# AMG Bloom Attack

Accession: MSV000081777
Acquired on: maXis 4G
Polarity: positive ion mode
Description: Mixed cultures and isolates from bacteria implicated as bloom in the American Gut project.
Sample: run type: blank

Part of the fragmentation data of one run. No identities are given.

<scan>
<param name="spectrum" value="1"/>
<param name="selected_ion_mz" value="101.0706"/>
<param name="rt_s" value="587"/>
<msms>
<pt moz="83.0867" i="128"/>
<pt moz="101.0702" i="999"/>
</msms>
</scan>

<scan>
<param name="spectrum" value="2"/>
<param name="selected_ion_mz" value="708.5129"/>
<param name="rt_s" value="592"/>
<msms>
<pt moz="327.0771" i="260"/>
<pt moz="439.2022" i="160"/>
<pt moz="495.2662" i="570"/>
<pt moz="607.3878" i="190"/>
<pt moz="663.4536" i="999"/>
<pt moz="664.4589" i="361"/>
<pt moz="705.8068" i="149"/>
<pt moz="706.1460" i="579"/>
<pt moz="706.4831" i="742"/>
<pt moz="706.8190" i="419"/>
</msms>
</scan>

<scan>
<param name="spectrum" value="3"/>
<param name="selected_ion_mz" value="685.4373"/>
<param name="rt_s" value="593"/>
<msms>
<pt moz="665.4594" i="11"/>
<pt moz="685.4375" i="999"/>
</msms>
</scan>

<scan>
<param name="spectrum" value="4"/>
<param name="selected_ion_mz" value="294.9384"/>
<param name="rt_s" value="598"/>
<msms>
<pt moz="90.9760" i="999"/>
<pt moz="158.9644" i="529"/>
<pt moz="159.9676" i="96"/>
<pt moz="160.0276" i="115"/>
<pt moz="194.1046" i="96"/>
<pt moz="226.9497" i="363"/>
<pt moz="235.1049" i="100"/>
<pt moz="237.1115" i="100"/>
<pt moz="254.1432" i="226"/>
<pt moz="254.2153" i="133"/>
</msms>
</scan>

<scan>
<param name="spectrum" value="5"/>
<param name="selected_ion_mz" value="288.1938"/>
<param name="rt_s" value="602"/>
<msms>
<pt moz="124.0864" i="999"/>
<pt moz="144.0655" i="165"/>
<pt moz="165.1120" i="448"/>
<pt moz="166.0959" i="372"/>
<pt moz="173.9748" i="155"/>
<pt moz="183.9751" i="170"/>
<pt moz="190.0971" i="269"/>
<pt moz="228.1214" i="306"/>
<pt moz="243.8712" i="155"/>
<pt moz="281.9013" i="207"/>
</msms>
</scan>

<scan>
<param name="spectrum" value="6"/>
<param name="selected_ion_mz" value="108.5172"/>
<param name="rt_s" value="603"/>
<msms>
<pt moz="86.0044" i="102"/>
<pt moz="87.0043" i="995"/>
<pt moz="88.0040" i="94"/>
<pt moz="93.9564" i="46"/>
<pt moz="95.0115" i="113"/>
<pt moz="96.0088" i="999"/>
<pt moz="97.0089" i="328"/>
<pt moz="98.0107" i="163"/>
<pt moz="105.0138" i="82"/>
<pt moz="106.0144" i="263"/>
</msms>
</scan>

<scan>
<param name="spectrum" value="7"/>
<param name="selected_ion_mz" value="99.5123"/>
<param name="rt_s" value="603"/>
<msms>
<pt moz="74.9385" i="38"/>
<pt moz="87.0039" i="134"/>
<pt moz="88.0045" i="235"/>
<pt moz="89.0013" i="69"/>
<pt moz="92.9465" i="26"/>
<pt moz="96.0090" i="154"/>
<pt moz="97.0095" i="999"/>
<pt moz="98.0076" i="253"/>
</msms>
</scan>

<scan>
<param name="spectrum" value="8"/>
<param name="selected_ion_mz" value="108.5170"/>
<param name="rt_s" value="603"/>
<msms>
<pt moz="77.9994" i="80"/>
<pt moz="86.0060" i="158"/>
<pt moz="87.0035" i="999"/>
<pt moz="95.0114" i="200"/>
<pt moz="96.0089" i="979"/>
<pt moz="97.0103" i="139"/>
<pt moz="98.0122" i="105"/>
<pt moz="105.0145" i="144"/>
<pt moz="106.0142" i="122"/>
<pt moz="106.0327" i="72"/>
</msms>
</scan>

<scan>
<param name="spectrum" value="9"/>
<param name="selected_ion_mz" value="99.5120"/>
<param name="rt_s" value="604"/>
<msms>
<pt moz="77.9980" i="29"/>
<pt moz="78.9980" i="22"/>
<pt moz="87.0037" i="428"/>
<pt moz="88.0036" i="309"/>
<pt moz="88.0229" i="49"/>
<pt moz="89.0016" i="72"/>
<pt moz="90.9474" i="49"/>
<pt moz="96.0089" i="373"/>
<pt moz="97.0093" i="999"/>
<pt moz="98.0073" i="265"/>
</msms>
</scan>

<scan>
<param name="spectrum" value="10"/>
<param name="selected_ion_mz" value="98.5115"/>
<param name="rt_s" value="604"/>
<msms>
<pt moz="77.9993" i="24"/>
<pt moz="86.0048" i="35"/>
<pt moz="87.0039" i="737"/>
<pt moz="88.0037" i="172"/>
<pt moz="88.0231" i="36"/>
<pt moz="89.0038" i="25"/>
<pt moz="90.9484" i="31"/>
<pt moz="95.0113" i="51"/>
<pt moz="96.0084" i="999"/>
<pt moz="97.0092" i="579"/>
</msms>
</scan>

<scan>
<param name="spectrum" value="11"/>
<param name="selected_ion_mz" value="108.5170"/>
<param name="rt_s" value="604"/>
<msms>
<pt moz="86.0068" i="159"/>
<pt moz="87.0035" i="870"/>
<pt moz="88.0022" i="20"/>
<pt moz="90.9467" i="21"/>
<pt moz="95.0117" i="135"/>
<pt moz="96.0088" i="999"/>
<pt moz="98.0129" i="50"/>
<pt moz="99.0116" i="34"/>
<pt moz="105.0145" i="184"/>
</msms>
</scan>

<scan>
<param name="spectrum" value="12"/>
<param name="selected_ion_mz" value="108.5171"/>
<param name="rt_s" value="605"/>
<msms>
<pt moz="77.9985" i="91"/>
<pt moz="86.0055" i="125"/>
<pt moz="87.0035" i="999"/>
<pt moz="90.9477" i="22"/>
<pt moz="95.0113" i="217"/>
<pt moz="96.0088" i="986"/>
<pt moz="104.0154" i="51"/>
<pt moz="105.0135" i="181"/>
</msms>
</scan>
